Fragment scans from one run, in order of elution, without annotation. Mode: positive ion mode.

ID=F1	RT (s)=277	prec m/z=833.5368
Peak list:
219.1725 0.06
417.1585 0.26
486.2121 0.06
592.2698 0.09
648.3087 0.06
704.3637 0.12
770.5292 0.07
815.5794 0.07
816.5009 0.07
833.5437 1.00
//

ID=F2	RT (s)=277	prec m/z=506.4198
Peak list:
88.1138 0.54
116.1476 0.02
171.1362 0.03
377.0921 0.10
377.1936 0.07
433.1533 0.06
433.1721 0.02
489.1909 0.04
489.4266 0.06
506.4207 1.00
//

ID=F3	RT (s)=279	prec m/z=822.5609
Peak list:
184.0731 0.15
201.1593 0.01
621.3064 0.01
804.5486 0.48
822.5575 1.00
//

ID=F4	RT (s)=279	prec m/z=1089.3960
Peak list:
469.2342 0.41
616.1547 0.35
616.1746 0.35
617.1520 0.63
617.1854 0.59
621.3067 0.59
622.3027 0.24
643.2922 1.00
644.3013 0.36
1029.2722 0.46
//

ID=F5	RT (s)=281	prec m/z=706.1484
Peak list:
357.0695 0.68
359.0676 0.32
373.0987 0.59
374.1033 0.25
431.0879 0.45
433.0770 0.30
447.1254 0.26
621.3057 0.55
646.1797 0.23
646.2990 1.00
//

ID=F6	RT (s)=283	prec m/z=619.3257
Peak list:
337.1612 0.69
431.1322 0.54
499.2221 0.16
546.1608 0.22
558.1784 0.17
559.1843 1.00
560.1447 0.95
560.1741 0.75
565.2616 0.22
601.4733 0.17
//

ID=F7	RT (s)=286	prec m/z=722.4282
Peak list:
60.0839 0.01
101.1092 0.01
102.1289 0.31
621.3076 0.10
720.1155 0.01
722.4269 1.00
//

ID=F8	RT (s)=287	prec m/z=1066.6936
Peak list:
165.0912 0.15
428.3643 0.01
429.3730 0.27
445.3904 0.02
446.3978 0.03
621.3143 0.01
1049.6697 0.29
1066.6990 1.00
//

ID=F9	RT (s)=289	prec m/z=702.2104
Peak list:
184.0729 0.99
281.0518 0.12
341.0150 0.13
355.0696 0.31
371.0985 0.30
429.0859 0.26
445.1185 0.22
643.2911 0.32
644.2934 0.62
702.2096 1.00
//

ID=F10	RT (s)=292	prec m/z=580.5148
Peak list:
88.1129 0.03
381.2864 0.03
395.3015 0.02
429.3015 0.05
433.3996 0.03
527.4804 0.16
545.4903 0.42
563.3755 0.04
563.4994 0.18
580.5197 1.00
//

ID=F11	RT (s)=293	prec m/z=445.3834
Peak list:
137.0583 0.12
151.0771 0.10
165.0933 0.12
207.1362 0.10
385.3455 0.34
399.3598 0.21
403.3585 0.39
417.3715 0.61
427.3582 0.30
428.3643 1.00
//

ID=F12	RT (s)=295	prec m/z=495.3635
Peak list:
88.1139 0.03
102.1284 0.04
125.0591 0.09
153.0539 0.20
157.0545 0.04
169.0492 0.06
301.1485 0.04
381.3455 0.03
413.2662 0.83
419.3516 1.00
//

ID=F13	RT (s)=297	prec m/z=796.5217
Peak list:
184.0725 0.49
264.2679 0.10
506.4863 0.03
518.4930 0.23
520.5067 0.04
536.5040 0.20
698.5568 1.00
716.5684 0.31
778.5402 0.03
778.5726 0.02
//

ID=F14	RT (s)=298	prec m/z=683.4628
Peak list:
59.0637 0.04
494.3756 0.02
511.1891 0.01
567.2453 0.02
622.3091 0.01
623.1987 0.01
623.3171 0.14
624.4470 0.01
624.4921 0.01
683.4636 1.00
//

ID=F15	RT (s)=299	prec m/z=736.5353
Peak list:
421.2637 0.05
617.1844 0.07
618.1919 0.06
678.5505 0.06
697.5200 0.10
701.4918 0.08
705.4991 0.08
719.5073 0.24
719.5353 0.08
736.5342 1.00
//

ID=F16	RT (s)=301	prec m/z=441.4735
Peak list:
59.0657 0.04
88.1134 1.00
89.1161 0.05
102.1236 0.09
315.1537 0.10
383.3030 0.29
383.3175 0.05
423.3687 0.13
423.3890 0.03
441.4731 0.51
//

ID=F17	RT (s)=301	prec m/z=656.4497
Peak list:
119.0851 0.09
413.2582 0.05
591.3759 0.06
597.3843 0.19
609.3723 0.03
616.1803 0.34
638.1414 0.04
639.3114 0.04
639.4298 0.46
656.4595 1.00
//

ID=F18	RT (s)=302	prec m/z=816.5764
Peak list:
184.0742 0.11
426.4308 0.02
728.5251 0.01
729.5256 0.11
754.5056 0.02
756.4953 0.01
756.5533 0.06
758.5604 0.02
798.5579 0.04
816.5692 1.00
//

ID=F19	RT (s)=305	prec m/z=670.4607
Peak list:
119.0853 0.14
129.0554 0.02
135.0793 0.03
239.2381 0.12
367.2866 0.03
385.2938 0.40
501.3513 0.20
519.3662 0.65
653.4401 1.00
670.4700 0.71
//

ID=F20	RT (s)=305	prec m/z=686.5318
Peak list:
125.0059 0.03
184.0727 0.33
492.4719 0.04
514.4573 0.16
587.3364 0.03
638.4459 0.35
645.2981 0.05
675.5448 1.00
676.5634 0.03
686.5272 0.34
//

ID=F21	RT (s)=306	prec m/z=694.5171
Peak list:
74.0984 0.02
88.1131 0.02
184.0717 0.01
474.4691 0.03
492.4711 0.04
492.4895 0.02
579.5352 0.56
624.3917 0.01
664.9733 0.02
694.5159 1.00
//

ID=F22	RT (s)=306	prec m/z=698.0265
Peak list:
514.4598 0.53
515.4636 0.42
521.1368 0.13
594.1456 0.06
594.1677 0.11
638.1514 1.00
638.4503 0.86
639.4539 0.84
656.1664 0.05
698.0215 0.13
//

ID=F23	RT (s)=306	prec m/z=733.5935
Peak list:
184.0728 0.38
282.2779 0.12
616.1772 0.05
638.1548 0.03
675.5432 0.69
715.5812 0.02
716.5228 0.09
733.5833 1.00
//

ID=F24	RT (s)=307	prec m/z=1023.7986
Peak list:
518.4938 0.17
519.4984 0.55
537.5140 0.11
697.5356 0.21
698.5336 0.13
843.5933 0.24
856.5612 0.19
861.6241 0.17
1005.6484 1.00
1005.7014 0.12
//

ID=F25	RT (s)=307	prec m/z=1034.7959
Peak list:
413.2705 0.40
414.2717 0.27
643.2891 0.61
644.3040 1.00
697.5374 0.17
895.2557 0.24
972.8422 0.08
974.5378 0.09
1003.9062 0.09
1034.7911 0.37
//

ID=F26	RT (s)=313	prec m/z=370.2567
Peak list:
88.1163 0.04
118.9195 0.04
162.9457 0.30
222.0246 0.08
262.2509 0.13
353.3318 0.05
353.3544 0.07
361.2549 0.27
361.7457 0.06
370.2553 1.00
//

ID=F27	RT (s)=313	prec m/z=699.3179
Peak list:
184.0734 0.09
516.4697 0.07
522.1389 0.15
580.1524 0.04
595.1637 0.11
639.1603 1.00
640.4701 0.06
657.1611 0.05
657.1885 0.06
682.3984 0.10
//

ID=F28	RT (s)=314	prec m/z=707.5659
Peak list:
184.0743 0.01
494.4915 0.02
500.4834 0.01
518.4930 0.01
524.5023 0.13
648.4896 0.25
707.5665 1.00
//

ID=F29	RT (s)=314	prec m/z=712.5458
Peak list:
184.0733 0.31
518.4899 0.02
540.4753 0.19
541.4781 0.02
664.4656 0.30
665.4809 0.02
701.5560 1.00
702.5612 0.12
712.5380 0.34
//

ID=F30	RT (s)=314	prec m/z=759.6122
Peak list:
184.0734 0.24
701.5580 1.00
759.6093 0.18
//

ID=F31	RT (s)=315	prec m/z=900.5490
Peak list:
623.5017 1.00
842.5854 0.02
883.5312 0.16
900.5533 0.12
//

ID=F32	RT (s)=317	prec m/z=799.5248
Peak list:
149.0231 0.03
184.0728 0.02
217.1572 0.03
219.1741 0.06
279.1588 0.01
391.2842 0.11
392.2879 0.11
444.2169 0.02
782.5067 0.03
799.5275 1.00
//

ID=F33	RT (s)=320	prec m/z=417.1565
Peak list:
147.1154 0.04
215.1408 0.04
228.9996 0.06
271.2078 0.04
279.1171 0.06
305.0435 0.05
335.1774 0.11
361.0924 0.13
400.3507 0.02
417.1581 1.00
//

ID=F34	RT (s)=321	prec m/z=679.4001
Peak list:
59.0623 0.52
184.0731 1.00
185.0763 0.40
186.0794 0.17
537.1284 0.05
618.1782 0.10
619.1816 0.23
619.2075 0.06
621.3500 0.35
//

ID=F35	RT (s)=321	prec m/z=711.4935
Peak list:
59.0637 0.06
528.4752 0.13
652.4668 0.21
709.2251 0.01
711.5015 1.00
//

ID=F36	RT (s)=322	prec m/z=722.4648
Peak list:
102.1287 0.12
119.0840 0.02
184.0731 0.08
617.1829 0.11
621.3141 0.03
621.3526 0.02
623.3447 0.05
652.4586 0.02
654.4493 0.11
722.4681 1.00
//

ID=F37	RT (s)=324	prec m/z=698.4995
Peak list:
119.0851 0.07
385.2861 0.01
515.4799 0.01
519.3694 0.02
594.1766 0.02
638.1608 0.15
639.4823 0.03
653.4390 0.20
689.5790 0.01
698.4951 1.00
//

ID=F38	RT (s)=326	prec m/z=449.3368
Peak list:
59.0635 0.50
150.0287 0.01
164.1152 0.01
165.0880 0.02
166.0929 0.01
350.3370 0.02
431.3793 0.22
449.3394 1.00
//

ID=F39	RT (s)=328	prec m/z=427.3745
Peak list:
57.0738 0.05
121.0984 0.06
139.1097 0.20
185.1184 1.00
297.2459 0.18
315.2509 0.23
344.2027 0.06
410.3713 0.07
410.4138 0.23
427.3732 0.58
//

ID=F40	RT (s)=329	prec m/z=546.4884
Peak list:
83.0859 0.08
100.1141 1.00
529.3441 0.07
546.4877 0.81
//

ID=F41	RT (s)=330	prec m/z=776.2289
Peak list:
281.0508 0.16
341.0185 0.15
355.0700 0.39
371.1008 0.42
429.0889 0.21
445.1200 0.26
503.1048 0.17
717.4429 0.13
741.1898 0.21
776.2310 1.00
//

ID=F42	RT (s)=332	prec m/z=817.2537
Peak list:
179.1069 0.12
184.0734 0.13
219.1735 0.24
470.2293 0.07
582.3531 0.04
688.3890 0.04
730.5359 1.00
744.4690 0.04
800.5189 0.24
817.2546 0.31
//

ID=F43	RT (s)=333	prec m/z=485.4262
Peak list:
59.0634 0.29
88.1130 0.01
89.1191 0.01
149.1348 0.01
436.3838 0.02
467.2836 0.02
468.4468 0.01
485.4306 1.00
//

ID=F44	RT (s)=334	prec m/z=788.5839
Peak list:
184.0735 0.13
599.5125 0.04
701.5620 0.02
730.5363 1.00
//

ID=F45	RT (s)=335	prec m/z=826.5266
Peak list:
184.0731 0.03
621.4833 0.01
643.4648 0.11
741.5502 0.01
767.4585 0.13
768.5544 0.01
808.5861 0.09
826.5362 1.00
//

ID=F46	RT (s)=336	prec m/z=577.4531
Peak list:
59.0639 0.12
123.1136 0.01
292.0009 0.01
299.1480 0.01
413.2660 0.04
559.4569 0.02
559.5172 0.02
560.3886 0.03
560.4170 0.02
577.4552 1.00
//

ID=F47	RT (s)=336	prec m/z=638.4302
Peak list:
88.1133 0.26
223.0507 0.01
271.2063 0.02
279.1131 0.01
335.1764 0.03
453.1210 0.03
509.1861 0.11
565.2459 0.09
621.3072 0.57
638.4318 1.00
//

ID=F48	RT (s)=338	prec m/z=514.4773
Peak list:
88.1132 1.00
207.0622 0.02
413.2744 0.12
456.3535 0.06
461.3722 0.06
//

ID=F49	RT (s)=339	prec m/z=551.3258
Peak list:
88.1162 0.03
318.1083 0.02
327.0757 0.19
383.1389 0.28
439.2011 0.55
495.2614 0.46
533.5010 0.03
551.3268 1.00
//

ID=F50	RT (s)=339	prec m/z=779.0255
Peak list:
146.9816 0.14
573.4842 0.16
574.4861 0.11
595.4683 0.89
596.4756 0.52
617.1648 0.05
719.4570 1.00
720.4627 0.68
777.0633 0.04
779.0328 0.12
//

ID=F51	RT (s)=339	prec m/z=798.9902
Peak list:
149.0213 0.25
167.0329 0.10
184.0737 0.71
279.1516 0.15
280.1564 0.08
391.2844 1.00
392.2934 0.31
614.0829 0.17
778.4966 0.57
//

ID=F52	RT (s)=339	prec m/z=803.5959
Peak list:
203.1438 0.03
204.1468 0.03
219.1745 1.00
220.1781 0.90
221.1814 0.36
620.4750 0.03
730.4714 0.08
744.4654 0.04
786.5325 0.49
800.9946 0.02
//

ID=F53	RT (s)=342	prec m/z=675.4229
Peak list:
184.0735 0.12
513.5014 0.01
614.1733 0.01
615.1804 0.16
616.1730 0.05
617.1764 0.11
657.5374 0.01
658.4654 0.01
675.4207 1.00
//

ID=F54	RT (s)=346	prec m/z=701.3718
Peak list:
184.0723 1.00
683.5474 0.07
//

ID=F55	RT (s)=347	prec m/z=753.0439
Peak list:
184.0739 0.48
542.4855 0.20
619.4688 0.17
666.4815 0.15
703.5748 0.70
704.5756 0.19
725.5530 1.00
726.5543 0.11
743.4519 0.15
753.0462 0.21
//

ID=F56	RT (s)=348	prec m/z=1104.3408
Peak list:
184.0719 0.15
703.5689 1.00
704.5736 0.17
725.5480 0.84
726.5654 0.25
780.5485 0.21
802.5280 0.17
806.5511 0.16
806.5809 0.17
1104.3298 0.60
//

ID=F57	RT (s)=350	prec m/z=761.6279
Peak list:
184.0724 0.26
703.5718 1.00
//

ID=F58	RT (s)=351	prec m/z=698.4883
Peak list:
119.0867 0.15
264.2679 0.08
267.2683 0.17
413.3268 0.50
518.4912 0.13
529.3879 0.26
547.4000 0.74
594.1594 0.05
638.1571 0.06
681.4719 1.00
//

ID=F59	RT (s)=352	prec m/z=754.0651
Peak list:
184.0735 1.00
666.4875 0.21
703.5727 0.82
706.5339 0.60
707.5400 0.78
708.5463 0.39
725.5560 0.96
729.5202 0.25
745.5601 0.35
754.0545 0.33
//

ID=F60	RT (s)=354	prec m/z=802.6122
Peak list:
184.0728 0.17
219.1737 1.00
220.1773 0.47
597.4826 0.04
619.4644 0.36
729.4589 0.04
743.4567 0.41
744.5507 0.56
785.5240 0.23
798.5578 0.03
//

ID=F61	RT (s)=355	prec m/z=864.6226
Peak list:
184.0727 0.09
603.5322 0.03
604.5330 0.20
806.5648 1.00
846.6163 0.04
864.6154 0.52
//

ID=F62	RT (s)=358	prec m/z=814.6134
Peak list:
184.0739 1.00
550.3294 0.04
627.5419 0.03
628.5295 0.04
629.5454 0.05
673.5182 0.41
754.5283 0.03
756.5466 0.92
//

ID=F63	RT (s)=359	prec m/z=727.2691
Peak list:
146.9819 0.06
184.0749 0.08
522.5327 0.04
544.5035 0.41
585.4844 0.07
586.4901 0.17
586.5134 0.09
668.4945 1.00
//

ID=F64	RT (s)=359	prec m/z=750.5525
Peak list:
184.0771 0.09
359.2697 0.02
392.3066 0.02
478.3343 0.02
578.5087 0.02
617.1895 0.02
632.1548 0.01
640.3287 0.01
709.4738 0.01
750.5533 1.00
//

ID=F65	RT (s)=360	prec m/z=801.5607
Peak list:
184.0734 0.03
203.1446 0.02
219.1742 0.62
784.5248 0.11
801.5506 1.00
//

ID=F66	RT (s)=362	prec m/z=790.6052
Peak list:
184.0731 0.39
369.3500 0.41
404.3875 0.14
604.5404 0.03
605.5415 0.15
649.5173 0.26
732.5509 1.00
758.5694 0.05
//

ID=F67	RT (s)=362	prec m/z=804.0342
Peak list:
184.0736 0.51
185.0745 0.05
413.2708 0.02
621.4813 0.10
621.5060 0.03
745.4722 0.10
782.5699 0.65
783.5671 1.00
784.5721 0.55
//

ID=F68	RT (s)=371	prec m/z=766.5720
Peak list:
184.0735 0.28
623.5033 0.03
624.5063 0.04
625.5092 0.31
758.5684 1.00
766.5675 0.98
//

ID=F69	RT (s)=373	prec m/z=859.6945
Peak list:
184.0734 0.40
185.0772 0.04
758.5678 1.00
759.5708 0.05
//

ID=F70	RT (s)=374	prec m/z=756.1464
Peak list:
184.0733 1.00
185.0759 0.12
186.0781 0.04
//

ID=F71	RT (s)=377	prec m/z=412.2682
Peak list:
86.0988 0.03
163.0209 0.08
166.0615 0.03
221.0979 0.03
319.1940 1.00
320.2013 0.75
321.2151 0.21
322.2172 0.07
395.4029 0.07
412.2697 0.72
//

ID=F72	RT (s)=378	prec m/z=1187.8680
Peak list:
184.0732 0.08
747.4834 0.04
784.5829 0.84
785.5882 0.38
786.5915 0.05
806.5654 1.00
807.5658 0.48
808.5823 0.21
809.5820 0.05
1187.8594 0.58
//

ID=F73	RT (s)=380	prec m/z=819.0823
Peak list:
184.0735 1.00
185.0767 0.10
647.4952 0.06
748.4930 0.05
784.5823 0.26
785.5836 0.38
786.5864 0.18
806.5668 0.14
807.5542 0.12
808.5878 0.05
//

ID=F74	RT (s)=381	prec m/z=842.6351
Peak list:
184.0732 0.12
784.5832 1.00
842.6323 0.29
//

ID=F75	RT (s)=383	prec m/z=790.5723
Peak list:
184.0735 0.14
550.3295 0.01
605.5464 0.01
649.5185 0.31
790.5685 1.00
//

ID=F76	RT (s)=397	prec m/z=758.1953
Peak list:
124.9995 0.02
184.0731 1.00
185.0765 0.14
740.6116 0.04
756.2047 0.02
//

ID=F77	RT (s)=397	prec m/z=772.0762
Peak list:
184.0736 1.00
185.0760 0.14
599.5064 0.08
600.5046 0.07
723.4972 0.11
724.4973 0.08
760.5819 0.83
761.5883 0.73
762.5919 0.08
772.0768 0.23
//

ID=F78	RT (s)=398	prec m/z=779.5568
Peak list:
478.3297 0.34
504.3460 0.46
577.5164 0.19
580.5343 0.35
596.5361 0.58
638.5468 0.12
651.4374 0.14
720.5286 1.00
760.5840 0.51
761.5934 0.21
//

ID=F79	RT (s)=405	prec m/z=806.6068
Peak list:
184.0731 0.34
786.5989 1.00
//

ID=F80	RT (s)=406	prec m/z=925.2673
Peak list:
184.0758 0.19
267.0014 0.16
445.1216 0.07
446.1266 0.09
786.5898 0.23
787.5802 0.29
787.6206 0.20
810.5994 1.00
838.6270 0.17
925.2722 0.72
//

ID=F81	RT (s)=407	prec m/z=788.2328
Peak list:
86.0979 0.02
125.0000 0.06
184.0729 1.00
185.0759 0.35
186.0775 0.11
786.0850 0.04
//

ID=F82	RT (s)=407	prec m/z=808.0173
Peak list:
184.0730 0.37
185.0755 0.04
625.5156 0.04
749.5045 0.07
786.5981 0.71
787.6016 1.00
788.6031 0.47
//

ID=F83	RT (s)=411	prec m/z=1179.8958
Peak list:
184.0716 0.08
429.3694 0.18
430.3736 0.09
742.5706 0.08
750.5220 0.07
751.5532 0.15
786.5983 1.00
787.6035 0.61
808.5616 0.09
808.5908 0.07
//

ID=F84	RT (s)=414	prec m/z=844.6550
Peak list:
184.0729 0.12
786.5997 1.00
//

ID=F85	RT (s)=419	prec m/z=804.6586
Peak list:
184.0722 0.17
663.5588 0.02
746.6033 1.00
804.6505 0.61
//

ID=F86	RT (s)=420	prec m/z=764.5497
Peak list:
184.0737 1.00
185.0771 0.30
186.0767 0.13
361.2713 0.11
378.2780 0.11
387.2890 0.29
404.2950 0.07
579.5314 0.86
623.5363 0.16
762.1625 0.04
//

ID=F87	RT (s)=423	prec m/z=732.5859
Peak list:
184.0733 0.16
591.5326 0.59
732.5793 1.00
//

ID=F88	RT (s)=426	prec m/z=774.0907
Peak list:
124.9972 0.02
184.0730 1.00
185.0768 0.16
186.0767 0.06
612.5995 0.05
632.5561 0.05
633.5537 0.03
762.6008 0.13
763.6021 0.16
774.0873 0.03
//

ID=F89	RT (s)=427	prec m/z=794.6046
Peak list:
184.0729 0.13
526.3274 0.01
653.5482 0.14
735.5234 0.04
794.6002 1.00
//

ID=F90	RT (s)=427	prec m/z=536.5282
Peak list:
253.2724 0.03
264.2687 0.18
265.2726 0.30
266.2754 0.15
282.2791 0.02
283.2823 0.04
284.2856 0.02
506.5189 0.02
518.5212 0.07
536.5305 1.00
//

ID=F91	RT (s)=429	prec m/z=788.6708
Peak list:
86.0982 0.04
125.0006 0.09
184.0731 1.00
184.8565 0.03
184.9620 0.06
185.1682 0.04
504.3442 0.03
524.3704 0.08
605.5486 0.03
786.0974 0.21
//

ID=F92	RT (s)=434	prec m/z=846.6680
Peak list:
184.0735 0.21
788.6149 1.00
//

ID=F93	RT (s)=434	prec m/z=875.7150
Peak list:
184.0731 0.11
788.6149 1.00
817.6429 0.03
//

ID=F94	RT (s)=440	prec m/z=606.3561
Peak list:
223.0511 0.37
224.0542 0.19
271.2044 0.26
272.2081 0.41
279.1138 1.00
280.1170 0.86
335.1759 0.49
336.1791 0.81
494.1909 0.19
550.2520 0.32
//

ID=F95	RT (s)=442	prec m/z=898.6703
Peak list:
184.0729 0.17
811.6627 0.29
839.5631 0.03
839.6353 0.03
840.6429 1.00
//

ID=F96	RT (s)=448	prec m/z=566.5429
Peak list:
224.2393 0.04
236.2376 0.39
254.2501 0.06
264.2690 0.09
282.2833 0.03
518.5234 0.02
530.5275 0.09
531.5154 0.03
548.5406 1.00
566.5514 0.37
//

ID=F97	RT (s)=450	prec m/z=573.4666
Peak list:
59.0636 0.28
299.2638 0.05
299.2752 0.02
300.2549 0.05
300.2714 0.02
313.2699 0.04
314.2788 0.06
538.4810 0.16
538.5170 0.02
573.4644 1.00
//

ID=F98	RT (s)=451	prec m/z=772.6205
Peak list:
184.0730 0.15
631.5601 0.15
631.6077 0.01
770.1649 0.01
772.6141 1.00
//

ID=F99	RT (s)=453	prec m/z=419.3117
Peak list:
88.1175 0.10
127.1502 0.09
149.0237 0.32
162.9441 0.15
184.0717 0.06
262.2527 0.05
293.1739 0.07
336.1461 0.07
410.3119 0.06
419.3097 1.00
//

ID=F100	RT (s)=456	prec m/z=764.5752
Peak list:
101.1098 0.01
102.1283 0.10
184.0719 0.02
495.2692 0.01
551.3284 0.01
579.5291 0.13
607.3854 0.02
623.4965 0.01
663.4568 0.06
764.5712 1.00
//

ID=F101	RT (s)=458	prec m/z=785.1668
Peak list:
184.0726 1.00
185.0769 0.08
644.5651 0.15
644.5848 0.52
//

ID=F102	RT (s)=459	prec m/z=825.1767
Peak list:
184.0732 1.00
185.0766 0.10
766.5530 0.08
776.5958 0.06
777.5992 0.04
813.6786 0.24
814.6869 0.23
825.1687 0.10
//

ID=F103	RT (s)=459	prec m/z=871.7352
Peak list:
184.0733 0.16
813.6820 1.00
871.7351 0.22
//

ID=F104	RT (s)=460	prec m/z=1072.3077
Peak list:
281.0538 0.04
341.0162 0.03
355.0684 0.11
371.1005 0.13
429.0876 0.10
445.1219 0.09
503.1075 0.07
519.1359 0.02
1037.2551 0.10
1072.3029 1.00
//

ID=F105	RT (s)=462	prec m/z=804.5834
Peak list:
184.0721 0.05
385.2734 0.11
413.2651 0.13
414.2670 0.14
420.3217 0.06
621.4928 0.01
642.6124 0.01
663.5679 0.04
761.5373 0.02
804.5849 1.00
//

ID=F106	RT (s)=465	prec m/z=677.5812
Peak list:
59.0634 0.15
558.1629 0.03
579.5337 0.17
616.1780 0.03
617.1797 0.42
677.5809 1.00
//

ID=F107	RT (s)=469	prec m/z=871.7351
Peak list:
184.0731 0.13
766.6564 0.02
811.6673 0.05
813.6829 1.00
871.7332 0.45
//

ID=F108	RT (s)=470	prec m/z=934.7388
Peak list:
184.0732 0.06
849.6780 0.04
876.6826 1.00
934.7334 0.28
//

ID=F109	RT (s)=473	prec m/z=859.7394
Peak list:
184.0739 0.15
801.6832 1.00
859.7352 0.21
//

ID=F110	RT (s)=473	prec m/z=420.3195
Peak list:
149.0249 0.07
162.9468 0.10
184.0779 0.04
264.2673 0.07
294.9883 0.05
313.0045 0.04
325.0427 0.09
411.3141 0.21
411.8055 0.04
420.3198 1.00
//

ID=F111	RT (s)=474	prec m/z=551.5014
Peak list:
95.0863 0.01
109.1048 0.01
123.1181 0.01
133.0641 0.02
157.0988 0.01
203.1454 0.01
215.1802 0.01
283.2131 0.01
445.3408 0.01
551.4992 1.00
//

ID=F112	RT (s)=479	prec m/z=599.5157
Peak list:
59.0635 0.13
88.1134 0.01
231.0973 0.01
325.2743 0.02
326.2799 0.01
413.2556 0.02
433.3249 0.02
564.5013 0.03
564.5212 0.04
599.5096 1.00
//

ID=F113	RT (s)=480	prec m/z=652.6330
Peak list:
59.0625 0.10
337.2749 0.05
355.2864 0.10
355.3217 0.05
379.2826 0.08
519.4463 0.03
575.5025 0.04
617.5477 0.09
634.6176 0.05
652.6339 1.00
//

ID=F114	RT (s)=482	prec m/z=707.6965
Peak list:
88.1129 0.20
236.2362 0.01
262.2493 0.01
352.1819 0.01
602.5823 0.10
620.5989 0.07
630.5386 0.01
672.6306 0.01
690.5820 0.01
707.7011 1.00
//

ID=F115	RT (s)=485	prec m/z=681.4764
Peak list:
59.0628 0.06
495.2625 0.05
496.2665 0.14
551.3290 0.03
552.3300 0.18
608.3862 0.24
621.3087 0.03
663.5906 0.03
664.4502 1.00
681.4822 0.26
//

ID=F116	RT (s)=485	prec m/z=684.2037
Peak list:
207.0318 0.02
221.0855 0.03
266.9943 0.01
281.0477 0.03
341.0165 0.12
355.0693 0.10
429.0895 0.21
616.1746 0.09
638.1573 0.04
684.1977 1.00
//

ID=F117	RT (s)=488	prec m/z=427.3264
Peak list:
57.0752 0.02
139.1091 0.01
162.9460 0.14
166.0661 0.02
185.1208 0.05
222.0214 0.05
264.2669 0.10
308.2130 0.02
418.3223 0.28
427.3284 1.00
//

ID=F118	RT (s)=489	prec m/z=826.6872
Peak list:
184.0732 0.21
654.6133 0.08
778.6080 0.22
779.6112 0.02
815.6971 1.00
816.7020 0.08
//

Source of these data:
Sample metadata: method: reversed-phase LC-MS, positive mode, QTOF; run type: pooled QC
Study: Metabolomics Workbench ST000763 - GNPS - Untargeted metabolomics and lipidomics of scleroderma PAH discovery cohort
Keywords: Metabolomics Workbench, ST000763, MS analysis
